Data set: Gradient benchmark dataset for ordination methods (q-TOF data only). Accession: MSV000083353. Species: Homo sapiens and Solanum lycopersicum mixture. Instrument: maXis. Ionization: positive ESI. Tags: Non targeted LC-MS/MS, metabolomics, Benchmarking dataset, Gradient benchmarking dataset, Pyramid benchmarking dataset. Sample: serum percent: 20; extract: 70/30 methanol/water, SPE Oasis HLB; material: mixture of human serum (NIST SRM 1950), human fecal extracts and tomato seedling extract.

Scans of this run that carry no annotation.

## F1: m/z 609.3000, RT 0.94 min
* 302.8956 -> 4
* 303.0498 -> 100
* 304.0527 -> 8
* 575.1161 -> 5

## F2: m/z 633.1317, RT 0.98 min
* 219.0185 -> 19
* 237.0283 -> 8
* 303.0488 -> 57
* 304.0533 -> 21
* 324.0263 -> 21
* 325.0293 -> 17
* 331.1009 -> 100
* 332.1031 -> 21
* 334.0677 -> 8
* 341.0041 -> 7
* 359.0083 -> 9
* 377.0193 -> 18
* 395.0275 -> 26
* 396.0295 -> 8
* 485.0392 -> 12
* 487.0904 -> 10
* 503.0485 -> 8
* 622.0285 -> 30

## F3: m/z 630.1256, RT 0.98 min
* 177.0057 -> 7
* 201.0072 -> 16
* 203.0225 -> 7
* 219.0181 -> 30
* 237.0286 -> 12
* 303.0497 -> 100
* 304.0507 -> 12
* 324.0226 -> 9
* 325.0323 -> 7
* 325.0655 -> 5
* 331.1011 -> 53
* 377.0172 -> 17
* 395.0255 -> 23
* 396.0299 -> 5
* 419.0215 -> 6
* 485.0355 -> 6
* 487.0764 -> 5
* 503.0493 -> 15

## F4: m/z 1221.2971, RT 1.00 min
* 303.0500 -> 100
* 304.0544 -> 16
* 465.1023 -> 14

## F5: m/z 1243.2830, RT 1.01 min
* 303.0497 -> 12
* 331.1027 -> 4
* 629.0514 -> 5
* 633.1421 -> 100
* 634.1437 -> 29
* 635.1472 -> 7

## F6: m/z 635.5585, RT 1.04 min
* 203.0183 -> 6
* 219.0159 -> 11
* 303.0514 -> 37
* 304.0550 -> 7
* 324.0194 -> 20
* 325.0334 -> 12
* 331.0962 -> 54
* 332.1024 -> 14
* 333.1142 -> 7
* 359.0089 -> 6
* 377.0183 -> 23
* 395.0343 -> 19
* 445.0318 -> 6
* 487.0925 -> 7
* 503.0593 -> 6
* 622.0295 -> 61
* 623.0200 -> 6
* 633.1437 -> 100

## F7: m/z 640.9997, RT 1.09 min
* 219.1468 -> 6
* 220.1561 -> 7
* 222.1146 -> 13
* 235.0979 -> 6
* 293.1830 -> 6
* 356.9632 -> 6
* 393.9719 -> 7
* 517.9922 -> 6
* 518.0239 -> 6
* 539.9910 -> 7
* 562.0057 -> 9
* 582.0229 -> 13
* 602.0228 -> 100
* 603.0227 -> 16
* 622.0403 -> 9
* 639.2787 -> 6
* 639.3473 -> 10
* 641.0082 -> 9

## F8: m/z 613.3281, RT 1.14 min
* 145.0480 -> 6
* 200.9875 -> 5
* 240.0940 -> 5
* 302.9823 -> 5
* 303.0506 -> 100
* 304.0561 -> 18
* 311.0389 -> 5
* 540.0033 -> 5

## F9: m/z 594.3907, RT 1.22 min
* 85.0363 -> 4
* 131.0869 -> 7
* 145.1013 -> 5
* 161.1346 -> 15
* 163.1125 -> 6
* 255.2110 -> 60
* 256.2102 -> 7
* 273.2227 -> 8
* 379.3033 -> 4
* 435.2709 -> 20
* 436.2737 -> 11
* 547.3549 -> 8
* 574.3751 -> 6
* 576.2868 -> 14
* 576.3916 -> 100
* 577.3616 -> 14
* 577.3918 -> 21
* 578.3958 -> 6

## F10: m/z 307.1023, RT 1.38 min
* 115.0526 -> 4
* 144.0804 -> 8
* 146.0583 -> 16
* 167.0561 -> 8
* 171.0716 -> 5
* 233.1034 -> 8
* 261.1014 -> 100
* 262.1043 -> 34

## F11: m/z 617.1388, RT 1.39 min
* 193.0790 -> 12
* 287.0536 -> 19
* 288.0557 -> 12
* 308.0334 -> 16
* 331.1004 -> 100
* 331.9534 -> 12
* 332.1038 -> 20
* 335.1656 -> 30
* 339.2210 -> 12
* 353.1699 -> 13
* 393.9627 -> 20
* 415.9703 -> 17
* 455.9805 -> 16
* 471.0931 -> 22
* 475.9939 -> 15
* 477.9900 -> 19
* 540.0042 -> 61
* 558.0115 -> 13

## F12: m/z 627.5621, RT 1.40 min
* 179.0178 -> 7
* 287.0470 -> 15
* 325.0002 -> 9
* 361.0250 -> 30
* 379.0298 -> 20
* 393.9781 -> 9
* 395.9712 -> 8
* 413.9763 -> 8
* 477.9905 -> 8
* 540.0112 -> 9
* 542.0137 -> 11
* 560.0175 -> 7
* 622.0286 -> 70
* 623.0233 -> 16
* 623.9755 -> 9
* 624.0356 -> 100
* 625.0392 -> 64
* 626.0392 -> 10

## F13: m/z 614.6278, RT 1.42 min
* 204.0164 -> 10
* 287.0645 -> 11
* 288.0584 -> 9
* 303.0520 -> 13
* 308.0326 -> 22
* 309.0331 -> 23
* 331.0983 -> 100
* 332.1037 -> 13
* 334.1607 -> 8
* 335.1611 -> 15
* 339.2211 -> 15
* 361.0258 -> 16
* 369.0372 -> 8
* 471.0887 -> 20

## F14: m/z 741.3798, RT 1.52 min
* 440.8439 -> 4
* 622.0320 -> 13
* 741.3879 -> 100

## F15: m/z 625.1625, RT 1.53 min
* 393.9705 -> 5
* 455.9872 -> 3
* 475.9937 -> 4
* 477.9887 -> 7
* 540.0063 -> 16
* 541.0090 -> 4
* 558.0162 -> 5
* 622.0289 -> 100
* 623.0322 -> 35

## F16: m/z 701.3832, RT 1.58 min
* 534.7434 -> 31
* 602.0234 -> 39
* 622.0287 -> 49
* 643.9967 -> 100

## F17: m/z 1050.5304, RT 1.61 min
* 253.1985 -> 5
* 289.0833 -> 3
* 295.0971 -> 4
* 622.0354 -> 5
* 1030.5165 -> 9
* 1032.4285 -> 6
* 1032.5386 -> 100
* 1033.4253 -> 4
* 1033.5417 -> 63
* 1034.5415 -> 21
* 1035.5405 -> 4
* 1048.5472 -> 5

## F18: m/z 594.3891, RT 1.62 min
* 112.0749 -> 12
* 255.2096 -> 5
* 574.3732 -> 5
* 576.3882 -> 100
* 577.3903 -> 34
* 578.3961 -> 7

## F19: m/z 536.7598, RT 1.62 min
* 84.0779 -> 3
* 112.0746 -> 36
* 113.0796 -> 4
* 115.0366 -> 6
* 124.1107 -> 4
* 149.0915 -> 4
* 161.1327 -> 6
* 255.2112 -> 4
* 414.3338 -> 23
* 415.3395 -> 9
* 457.1971 -> 3
* 461.7365 -> 4
* 479.1364 -> 4
* 526.7560 -> 4
* 527.7621 -> 100
* 528.2642 -> 53
* 528.7676 -> 22
* 529.2649 -> 4

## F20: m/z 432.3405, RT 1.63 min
* 112.0747 -> 19
* 161.1330 -> 8
* 255.2108 -> 3
* 273.2191 -> 4
* 414.3366 -> 100
* 415.3409 -> 27
* 416.3394 -> 4

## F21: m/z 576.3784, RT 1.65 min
* 91.0376 -> 10
* 97.0263 -> 5
* 110.0720 -> 6
* 112.0712 -> 14
* 147.1108 -> 10
* 255.2173 -> 8
* 273.2207 -> 6
* 300.9979 -> 7
* 331.0097 -> 6
* 337.2011 -> 5
* 339.2202 -> 8
* 412.3086 -> 6
* 414.3368 -> 8
* 576.3867 -> 100

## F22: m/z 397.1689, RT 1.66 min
* 91.0545 -> 5
* 115.9579 -> 4
* 117.0686 -> 8
* 118.0629 -> 20
* 130.0666 -> 7
* 131.0704 -> 4
* 133.9698 -> 14
* 144.0812 -> 11
* 146.0993 -> 7
* 151.9802 -> 5
* 164.0697 -> 18
* 190.0863 -> 98
* 191.0905 -> 8
* 221.1102 -> 4
* 247.9314 -> 6
* 351.1708 -> 100
* 352.1749 -> 20
* 353.1750 -> 4

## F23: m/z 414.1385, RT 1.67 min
* 172.0960 -> 4
* 219.0937 -> 4
* 221.1068 -> 100
* 222.1086 -> 11
* 247.1250 -> 7
* 248.1334 -> 4
* 269.0734 -> 6
* 313.1939 -> 5
* 337.1949 -> 5
* 339.2247 -> 5
* 366.1841 -> 9

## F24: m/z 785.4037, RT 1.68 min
* 200.9972 -> 5
* 202.9564 -> 5
* 331.0803 -> 33
* 451.1013 -> 5
* 463.1436 -> 10
* 475.1155 -> 6
* 529.8627 -> 5
* 534.9000 -> 5
* 540.0080 -> 8
* 785.4136 -> 100

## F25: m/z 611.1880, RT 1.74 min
* 153.0143 -> 15
* 161.1297 -> 10
* 177.0530 -> 21
* 195.0277 -> 9
* 255.2103 -> 55
* 256.2148 -> 14
* 263.0515 -> 5
* 273.2249 -> 8
* 301.0724 -> 10
* 303.0862 -> 88
* 304.0855 -> 30
* 321.1297 -> 5
* 369.1015 -> 7
* 435.2737 -> 29
* 576.3898 -> 100
* 577.3926 -> 27
* 578.3835 -> 8
* 594.3976 -> 16

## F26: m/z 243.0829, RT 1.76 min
* 91.0541 -> 4
* 103.0574 -> 8
* 116.0466 -> 5
* 118.0577 -> 9
* 128.0490 -> 7
* 130.0622 -> 8
* 143.0534 -> 4
* 145.0749 -> 22
* 157.0691 -> 4
* 170.0695 -> 43
* 172.0864 -> 95
* 173.0906 -> 17
* 198.0658 -> 100
* 199.0691 -> 15
* 200.0828 -> 9
* 216.0773 -> 91
* 217.0807 -> 19
* 243.0845 -> 37

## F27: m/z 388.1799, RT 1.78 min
* 105.0683 -> 9
* 107.0490 -> 7
* 112.0848 -> 10
* 117.0639 -> 6
* 133.0613 -> 36
* 134.0662 -> 7
* 137.0718 -> 5
* 149.0224 -> 5
* 173.0519 -> 9
* 179.0710 -> 8
* 191.0703 -> 100
* 192.0756 -> 6
* 233.0900 -> 8
* 247.9447 -> 5
* 299.1276 -> 5
* 311.1255 -> 11
* 353.1653 -> 7
* 370.1776 -> 9

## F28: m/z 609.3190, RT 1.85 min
* 148.0503 -> 10
* 207.1479 -> 13
* 219.0976 -> 10
* 222.1107 -> 100
* 223.1126 -> 19
* 255.2074 -> 7
* 287.1505 -> 11
* 293.1966 -> 16
* 303.0533 -> 8
* 349.0664 -> 6
* 371.1951 -> 13
* 372.2047 -> 8
* 394.0975 -> 6
* 427.2725 -> 8
* 446.1322 -> 6
* 592.2877 -> 6
* 592.3848 -> 7
* 593.3867 -> 8

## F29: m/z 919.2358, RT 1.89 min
* 97.0257 -> 4
* 167.0329 -> 13
* 177.0543 -> 44
* 178.0560 -> 5
* 245.0793 -> 9
* 291.0855 -> 18
* 303.0493 -> 100
* 304.0538 -> 14

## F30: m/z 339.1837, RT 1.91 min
* 136.0745 -> 57
* 137.0778 -> 14
* 156.1039 -> 4
* 164.0706 -> 100
* 165.0748 -> 21
* 182.0826 -> 5
* 193.0853 -> 6
* 234.9956 -> 4
* 313.9464 -> 4
* 315.1780 -> 3

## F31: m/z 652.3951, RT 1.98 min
* 147.1168 -> 5
* 161.1293 -> 6
* 165.0924 -> 7
* 198.1121 -> 4
* 255.2085 -> 30
* 256.2145 -> 8
* 273.2201 -> 12
* 435.2776 -> 15
* 436.2810 -> 5
* 545.3460 -> 28
* 546.3552 -> 8
* 574.3721 -> 25
* 575.3727 -> 7
* 592.3849 -> 100
* 593.3845 -> 38
* 594.3844 -> 8
* 634.3918 -> 13
* 635.3999 -> 11

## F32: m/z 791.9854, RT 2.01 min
* 110.0699 -> 38
* 213.0831 -> 9
* 263.1378 -> 100
* 264.1407 -> 18
* 280.1400 -> 13
* 310.1345 -> 15
* 311.1335 -> 17
* 367.1606 -> 9
* 415.2028 -> 11
* 443.2047 -> 10
* 464.2129 -> 8
* 465.2150 -> 8
* 492.2165 -> 8
* 577.2684 -> 10
* 655.2831 -> 12
* 705.3397 -> 13
* 711.9165 -> 10
* 729.9516 -> 11

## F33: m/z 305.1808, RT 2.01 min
* 107.0702 -> 4
* 108.0799 -> 14
* 118.0632 -> 5
* 120.0812 -> 9
* 121.0902 -> 7
* 138.0938 -> 5
* 162.0866 -> 9
* 166.0893 -> 6
* 168.1057 -> 5
* 180.1017 -> 100
* 181.1049 -> 8
* 198.9032 -> 6
* 216.1283 -> 4
* 232.1315 -> 5
* 244.1404 -> 4
* 245.1648 -> 11
* 260.1649 -> 4
* 263.9260 -> 4

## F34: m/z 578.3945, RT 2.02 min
* 114.0887 -> 10
* 124.1129 -> 5
* 126.1273 -> 8
* 145.0989 -> 9
* 147.1150 -> 15
* 159.1171 -> 10
* 161.1321 -> 33
* 162.1323 -> 5
* 255.2106 -> 100
* 256.2135 -> 20
* 257.2205 -> 5
* 273.2199 -> 9
* 435.2708 -> 22
* 436.2734 -> 5
* 560.3940 -> 44
* 561.3947 -> 18
* 562.3984 -> 4
* 576.3826 -> 11

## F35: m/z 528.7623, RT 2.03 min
* 107.0836 -> 12
* 114.0897 -> 15
* 115.0397 -> 12
* 126.1295 -> 22
* 127.0378 -> 27
* 145.0472 -> 26
* 147.1179 -> 22
* 161.1311 -> 69
* 253.1964 -> 15
* 255.2098 -> 50
* 416.3530 -> 100
* 417.3567 -> 46
* 457.2089 -> 51
* 457.7074 -> 22
* 479.1358 -> 19
* 519.7657 -> 40
* 520.2629 -> 17
* 520.7648 -> 11

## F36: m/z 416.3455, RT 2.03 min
* 114.0866 -> 3
* 126.1261 -> 3
* 147.1165 -> 5
* 159.1154 -> 4
* 161.1324 -> 29
* 162.1324 -> 5
* 173.1313 -> 3
* 213.0915 -> 3
* 253.1930 -> 3
* 255.2092 -> 20
* 256.2119 -> 4
* 273.2177 -> 26
* 274.2267 -> 7
* 313.1988 -> 3
* 398.3402 -> 24
* 399.3391 -> 4
* 414.3336 -> 4
* 416.3515 -> 100

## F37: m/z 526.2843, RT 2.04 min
* 93.0709 -> 8
* 97.0212 -> 9
* 114.0916 -> 8
* 115.0385 -> 19
* 127.0348 -> 16
* 145.0471 -> 17
* 147.1174 -> 11
* 161.1319 -> 34
* 163.0592 -> 10
* 255.2118 -> 26
* 273.2178 -> 22
* 416.3507 -> 100
* 417.3555 -> 23
* 435.2733 -> 8
* 457.2133 -> 26
* 457.7154 -> 8
* 479.1442 -> 8
* 519.7691 -> 23

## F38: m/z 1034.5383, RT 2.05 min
* 133.0456 -> 4
* 145.0462 -> 14
* 163.0617 -> 8
* 251.0881 -> 5
* 255.2124 -> 7
* 273.2095 -> 7
* 398.3586 -> 5
* 416.3557 -> 19
* 1030.5382 -> 5
* 1034.5475 -> 100

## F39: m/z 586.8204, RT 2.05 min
* 138.1260 -> 13
* 166.0827 -> 13
* 177.0525 -> 12
* 254.1951 -> 20
* 305.1579 -> 15
* 349.1876 -> 14
* 352.9503 -> 12
* 393.2113 -> 13
* 393.9669 -> 11
* 413.9820 -> 15
* 439.2274 -> 11
* 455.9916 -> 15
* 476.0028 -> 27
* 481.2551 -> 13
* 558.0191 -> 100
* 559.0054 -> 25
* 565.2897 -> 11
* 570.3813 -> 34

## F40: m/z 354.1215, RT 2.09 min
* 209.0277 -> 7
* 210.0362 -> 100
* 211.0377 -> 17
* 221.1060 -> 39
* 222.1116 -> 8
* 247.1218 -> 11
* 253.0785 -> 68
* 254.0834 -> 14
* 255.0832 -> 5
* 279.0958 -> 16
* 280.0990 -> 4
* 354.1263 -> 27

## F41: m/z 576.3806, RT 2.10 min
* 121.1012 -> 7
* 133.0972 -> 6
* 135.1139 -> 4
* 140.1077 -> 7
* 142.1207 -> 10
* 147.1151 -> 15
* 159.1121 -> 7
* 161.1306 -> 24
* 162.1310 -> 7
* 255.2105 -> 100
* 256.2142 -> 17
* 273.2195 -> 12
* 368.3250 -> 5
* 396.3290 -> 15
* 414.3360 -> 16
* 415.3404 -> 5
* 435.2728 -> 18
* 574.3743 -> 5

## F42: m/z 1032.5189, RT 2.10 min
* 97.0259 -> 20
* 109.0211 -> 14
* 127.0357 -> 27
* 133.0514 -> 15
* 145.0497 -> 38
* 163.0595 -> 49
* 255.2105 -> 53
* 273.2165 -> 35
* 396.3261 -> 26
* 397.3248 -> 18
* 414.3365 -> 100
* 415.3510 -> 17
* 435.2711 -> 22
* 576.3958 -> 23
* 578.3945 -> 16
* 1028.5013 -> 29
* 1029.5149 -> 24
* 1030.4912 -> 18

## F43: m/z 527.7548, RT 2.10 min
* 95.0841 -> 32
* 97.1029 -> 18
* 107.0838 -> 27
* 141.1140 -> 20
* 142.1224 -> 48
* 145.0482 -> 26
* 147.1163 -> 29
* 161.1324 -> 100
* 162.1320 -> 28
* 255.2095 -> 34
* 271.2037 -> 18
* 329.0778 -> 19
* 367.1374 -> 22
* 368.1538 -> 21
* 414.3357 -> 58
* 457.2046 -> 32
* 457.7044 -> 33
* 479.1389 -> 36

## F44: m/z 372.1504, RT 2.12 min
* 95.0831 -> 4
* 133.0773 -> 7
* 148.0494 -> 60
* 148.0866 -> 14
* 149.0557 -> 11
* 176.0816 -> 100
* 177.0862 -> 10
* 247.9345 -> 7
* 297.9890 -> 3
* 351.9669 -> 3
* 353.9524 -> 3

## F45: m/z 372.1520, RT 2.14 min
* 148.0497 -> 59
* 148.0852 -> 12
* 149.0529 -> 3
* 176.0818 -> 100
* 177.0847 -> 7
* 247.9328 -> 5

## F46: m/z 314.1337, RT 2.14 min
* 91.0519 -> 4
* 103.0251 -> 5
* 103.0520 -> 16
* 104.0570 -> 5
* 117.0323 -> 35
* 121.0625 -> 30
* 122.0680 -> 8
* 123.0438 -> 4
* 130.9963 -> 5
* 139.1144 -> 4
* 145.0270 -> 100
* 146.0316 -> 22
* 149.0594 -> 20
* 163.0412 -> 5
* 177.0546 -> 96
* 178.0587 -> 24
* 222.9335 -> 5

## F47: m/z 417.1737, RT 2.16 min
* 107.0482 -> 45
* 108.0518 -> 4
* 130.0639 -> 23
* 131.0672 -> 3
* 144.0801 -> 3
* 146.0588 -> 10
* 188.0701 -> 100
* 189.0732 -> 9
* 200.0691 -> 4
* 205.0957 -> 5
* 234.0890 -> 15
* 235.0931 -> 4
* 248.1076 -> 5
* 294.1124 -> 42
* 295.1146 -> 5

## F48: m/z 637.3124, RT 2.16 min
* 343.1649 -> 37
* 344.1720 -> 100
* 345.1760 -> 17
* 346.1790 -> 5
* 469.2580 -> 13
* 470.2586 -> 5
* 512.2407 -> 7
* 513.2437 -> 5
* 602.0286 -> 7

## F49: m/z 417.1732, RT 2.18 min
* 107.0477 -> 56
* 108.0488 -> 3
* 130.0642 -> 21
* 144.0799 -> 4
* 146.0585 -> 13
* 188.0697 -> 100
* 189.0731 -> 13
* 234.0905 -> 17
* 235.0927 -> 4
* 248.1060 -> 5
* 294.1123 -> 31
* 295.1153 -> 6

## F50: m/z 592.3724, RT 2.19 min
* 105.0697 -> 6
* 140.1061 -> 41
* 141.1077 -> 8
* 145.0456 -> 7
* 145.1035 -> 9
* 147.1094 -> 10
* 159.1206 -> 7
* 161.1335 -> 17
* 255.1770 -> 7
* 255.2102 -> 100
* 256.2182 -> 25
* 269.1822 -> 6
* 273.2212 -> 13
* 435.2728 -> 21
* 574.3699 -> 35
* 575.3710 -> 13
* 576.3911 -> 6
* 578.4001 -> 6

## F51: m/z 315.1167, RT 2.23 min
* 103.0520 -> 5
* 105.0687 -> 14
* 107.0466 -> 21
* 121.0632 -> 10
* 123.0435 -> 48
* 133.0632 -> 100
* 134.0642 -> 15
* 145.0630 -> 29
* 149.0577 -> 22
* 161.0592 -> 20
* 168.1032 -> 6
* 175.0735 -> 9
* 189.0515 -> 5
* 203.0728 -> 7
* 233.0947 -> 10
* 236.0910 -> 7
* 264.0812 -> 7
* 279.1003 -> 6

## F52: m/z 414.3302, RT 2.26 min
* 126.1259 -> 4
* 133.1012 -> 4
* 145.1021 -> 3
* 147.1185 -> 9
* 159.1160 -> 3
* 161.1353 -> 4
* 175.1090 -> 3
* 188.0721 -> 4
* 197.1354 -> 4
* 211.1489 -> 4
* 213.1626 -> 3
* 253.1942 -> 20
* 254.2018 -> 5
* 271.2057 -> 18
* 272.2082 -> 5
* 396.3266 -> 13
* 397.3168 -> 7
* 414.3362 -> 100

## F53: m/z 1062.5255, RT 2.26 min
* 145.0456 -> 21
* 147.0574 -> 17
* 163.0540 -> 28
* 253.1960 -> 16
* 271.0654 -> 21
* 273.2255 -> 17
* 378.3179 -> 19
* 396.3262 -> 54
* 397.3309 -> 19
* 414.3376 -> 100
* 446.1222 -> 32
* 576.3947 -> 38
* 622.0422 -> 35
* 750.0969 -> 16
* 1028.4984 -> 21

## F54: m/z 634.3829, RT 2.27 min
* 131.0840 -> 5
* 145.1012 -> 4
* 147.1159 -> 5
* 149.0950 -> 17
* 157.1008 -> 8
* 163.1115 -> 7
* 253.1947 -> 51
* 254.1978 -> 11
* 271.2057 -> 17
* 433.2580 -> 15
* 434.2609 -> 4
* 545.3476 -> 19
* 546.3508 -> 7
* 556.3641 -> 8
* 574.3735 -> 100
* 575.3760 -> 37
* 576.3810 -> 8
* 616.3840 -> 11

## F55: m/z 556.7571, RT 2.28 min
* 131.0834 -> 21
* 133.1002 -> 12
* 149.0945 -> 52
* 157.0985 -> 26
* 159.1152 -> 13
* 163.1102 -> 13
* 253.1954 -> 51
* 254.1957 -> 14
* 271.2060 -> 18
* 412.3187 -> 18
* 456.1974 -> 40
* 456.6981 -> 25
* 472.3436 -> 14
* 479.1324 -> 12
* 526.7567 -> 100
* 527.2585 -> 57
* 527.7610 -> 25
* 556.7636 -> 23

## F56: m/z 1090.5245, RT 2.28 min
* 115.0363 -> 4
* 145.0485 -> 11
* 149.0956 -> 6
* 163.0598 -> 11
* 253.1946 -> 15
* 259.0824 -> 4
* 271.2071 -> 7
* 295.1040 -> 5
* 365.2865 -> 5
* 383.2946 -> 6
* 394.3068 -> 8
* 412.3236 -> 5
* 472.3418 -> 4
* 574.3727 -> 5
* 1030.5225 -> 100
* 1031.5265 -> 53
* 1032.5273 -> 23
* 1072.5294 -> 4

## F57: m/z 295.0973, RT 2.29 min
* 85.0266 -> 57
* 86.0284 -> 7
* 97.0274 -> 100
* 99.0437 -> 16
* 103.0360 -> 7
* 109.0287 -> 24
* 115.0376 -> 61
* 123.0401 -> 6
* 127.0375 -> 41
* 133.0413 -> 6
* 145.0476 -> 11
* 146.0558 -> 6
* 195.0627 -> 6
* 202.1072 -> 6
* 234.1080 -> 5

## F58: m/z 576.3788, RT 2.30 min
* 109.0996 -> 7
* 114.0903 -> 14
* 121.0997 -> 6
* 124.1112 -> 7
* 126.1266 -> 11
* 133.1006 -> 8
* 147.1159 -> 14
* 157.1000 -> 31
* 159.1158 -> 11
* 171.1165 -> 6
* 253.1945 -> 100
* 254.1981 -> 20
* 271.2055 -> 20
* 396.3247 -> 6
* 433.2581 -> 6
* 558.3782 -> 94
* 559.3816 -> 33
* 560.3838 -> 7

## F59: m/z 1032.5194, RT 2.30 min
* 127.0378 -> 6
* 133.0482 -> 6
* 145.0490 -> 19
* 163.0593 -> 17
* 253.1950 -> 28
* 259.0812 -> 6
* 271.2052 -> 11
* 295.1026 -> 9
* 325.1130 -> 7
* 396.3258 -> 60
* 397.3281 -> 14
* 414.3361 -> 100
* 415.3395 -> 30
* 576.3900 -> 40
* 577.3947 -> 14
* 870.4839 -> 8
* 900.4939 -> 8
* 1014.5269 -> 7

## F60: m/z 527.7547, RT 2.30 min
* 126.1268 -> 16
* 127.0378 -> 11
* 145.0488 -> 21
* 147.1153 -> 15
* 157.1007 -> 27
* 159.1164 -> 11
* 253.1949 -> 45
* 414.3361 -> 68
* 415.3396 -> 21
* 446.7385 -> 12
* 456.1974 -> 56
* 456.6981 -> 22
* 461.7417 -> 25
* 462.2447 -> 11
* 479.1378 -> 20
* 518.7592 -> 100
* 519.2578 -> 63
* 519.7595 -> 26

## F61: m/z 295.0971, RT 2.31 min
* 85.0266 -> 18
* 86.0340 -> 5
* 97.0271 -> 100
* 98.0296 -> 9
* 101.0225 -> 5
* 107.0469 -> 6
* 109.0252 -> 9
* 109.0819 -> 4
* 115.0372 -> 64
* 127.0348 -> 11
* 128.0421 -> 4
* 133.0503 -> 13
* 143.9668 -> 4
* 264.0377 -> 4

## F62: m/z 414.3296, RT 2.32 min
* 121.0998 -> 14
* 126.1251 -> 17
* 133.1004 -> 13
* 145.0994 -> 15
* 147.1164 -> 22
* 157.1006 -> 34
* 159.1166 -> 30
* 161.1314 -> 21
* 175.1093 -> 15
* 253.1948 -> 100
* 254.1987 -> 18
* 255.2096 -> 16
* 271.2045 -> 84
* 272.2090 -> 14
* 273.2217 -> 23
* 396.3260 -> 86
* 397.3280 -> 26
* 398.3402 -> 22

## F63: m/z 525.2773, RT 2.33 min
* 97.0288 -> 12
* 126.1259 -> 13
* 127.0379 -> 27
* 133.0993 -> 13
* 145.0498 -> 32
* 147.1157 -> 17
* 157.0989 -> 23
* 159.1142 -> 15
* 229.0481 -> 28
* 253.1958 -> 44
* 254.1971 -> 14
* 414.3353 -> 100
* 415.3388 -> 26
* 416.3532 -> 34
* 456.1990 -> 30
* 479.1378 -> 18
* 518.7599 -> 45
* 519.2605 -> 24

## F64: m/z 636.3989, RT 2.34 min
* 131.0842 -> 4
* 149.0951 -> 12
* 161.1317 -> 9
* 163.1112 -> 6
* 255.2103 -> 46
* 256.2142 -> 9
* 273.2210 -> 7
* 435.2739 -> 30
* 436.2772 -> 8
* 547.3621 -> 17
* 548.3667 -> 6
* 558.3775 -> 7
* 559.3747 -> 3
* 576.3888 -> 100
* 577.3923 -> 35
* 578.3944 -> 7
* 618.4000 -> 10
* 619.4029 -> 4

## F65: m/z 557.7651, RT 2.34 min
* 131.0843 -> 6
* 145.0492 -> 5
* 149.0951 -> 14
* 161.1316 -> 15
* 163.1107 -> 7
* 255.2106 -> 9
* 414.3351 -> 8
* 457.2061 -> 66
* 457.7085 -> 30
* 458.2085 -> 11
* 474.3579 -> 6
* 513.2512 -> 6
* 518.7595 -> 11
* 519.2540 -> 14
* 519.7559 -> 6
* 527.7640 -> 100
* 528.2659 -> 56
* 528.7680 -> 22

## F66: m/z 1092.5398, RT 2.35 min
* 145.0484 -> 7
* 149.0948 -> 5
* 163.0592 -> 8
* 255.2101 -> 8
* 273.2208 -> 8
* 295.1025 -> 4
* 325.1148 -> 4
* 414.3361 -> 4
* 1003.5090 -> 3
* 1032.5370 -> 100
* 1033.5406 -> 52
* 1034.5442 -> 18
* 1035.5452 -> 4
* 1074.5513 -> 3

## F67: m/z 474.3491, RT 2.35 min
* 131.0832 -> 7
* 147.1164 -> 7
* 149.0958 -> 21
* 159.1166 -> 5
* 161.1316 -> 31
* 162.1306 -> 7
* 163.1118 -> 12
* 255.2103 -> 34
* 256.2144 -> 6
* 273.2212 -> 100
* 274.2229 -> 20
* 385.3095 -> 25
* 386.3164 -> 6
* 396.3256 -> 13
* 397.3177 -> 6
* 414.3361 -> 88
* 415.3392 -> 27
* 456.3481 -> 10

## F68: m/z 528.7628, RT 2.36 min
* 97.0274 -> 11
* 126.1267 -> 14
* 127.0375 -> 13
* 145.0486 -> 23
* 147.1163 -> 12
* 161.1317 -> 45
* 255.2108 -> 35
* 358.1713 -> 19
* 416.3521 -> 86
* 417.3553 -> 27
* 457.2062 -> 97
* 457.7082 -> 43
* 458.2091 -> 13
* 462.7501 -> 19
* 479.1369 -> 16
* 519.7667 -> 100
* 520.2657 -> 72
* 520.7681 -> 24

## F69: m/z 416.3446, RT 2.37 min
* 107.0843 -> 5
* 114.0899 -> 8
* 124.1108 -> 7
* 126.1268 -> 11
* 133.0999 -> 5
* 145.1008 -> 7
* 147.1157 -> 18
* 159.1162 -> 12
* 161.1317 -> 100
* 162.1351 -> 11
* 163.1107 -> 5
* 173.1320 -> 7
* 255.2101 -> 74
* 256.2132 -> 15
* 273.2209 -> 98
* 274.2248 -> 19
* 398.3416 -> 88
* 399.3439 -> 26

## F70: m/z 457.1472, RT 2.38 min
* 85.0270 -> 46
* 91.0374 -> 4
* 97.0271 -> 72
* 99.0433 -> 6
* 109.0274 -> 18
* 115.0378 -> 69
* 127.0377 -> 75
* 128.0417 -> 4
* 133.0477 -> 21
* 145.0487 -> 100
* 146.0517 -> 7
* 163.0589 -> 16
* 193.0482 -> 5
* 199.0733 -> 10
* 223.0590 -> 9
* 241.0698 -> 10
* 259.0805 -> 10
* 295.1021 -> 7

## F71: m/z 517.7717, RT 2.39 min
* 85.0274 -> 3
* 97.0271 -> 6
* 115.0375 -> 5
* 127.0379 -> 5
* 145.0485 -> 10
* 161.1319 -> 8
* 163.0592 -> 4
* 255.2106 -> 16
* 273.2222 -> 8
* 398.3422 -> 5
* 416.3518 -> 100
* 417.3555 -> 26
* 418.3591 -> 5

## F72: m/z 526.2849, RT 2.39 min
* 97.0272 -> 10
* 115.0380 -> 11
* 126.1261 -> 10
* 127.0372 -> 12
* 145.0488 -> 23
* 161.1320 -> 41
* 255.2103 -> 34
* 273.2205 -> 12
* 358.1704 -> 9
* 416.3521 -> 90
* 417.3551 -> 28
* 457.2058 -> 87
* 457.7078 -> 34
* 462.7508 -> 17
* 479.1387 -> 13
* 519.7666 -> 100
* 520.2667 -> 53
* 520.7662 -> 16

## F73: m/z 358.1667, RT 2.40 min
* 97.0273 -> 26
* 98.9734 -> 20
* 147.1168 -> 17
* 158.9959 -> 20
* 161.1324 -> 69
* 170.9972 -> 15
* 173.1325 -> 26
* 177.0066 -> 26
* 182.0325 -> 14
* 189.0061 -> 22
* 201.0073 -> 38
* 219.0176 -> 64
* 237.0271 -> 100
* 255.2101 -> 39
* 261.0285 -> 24
* 273.2255 -> 18
* 279.0379 -> 29
* 345.0511 -> 14

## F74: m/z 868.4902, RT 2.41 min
* 866.4880 -> 100
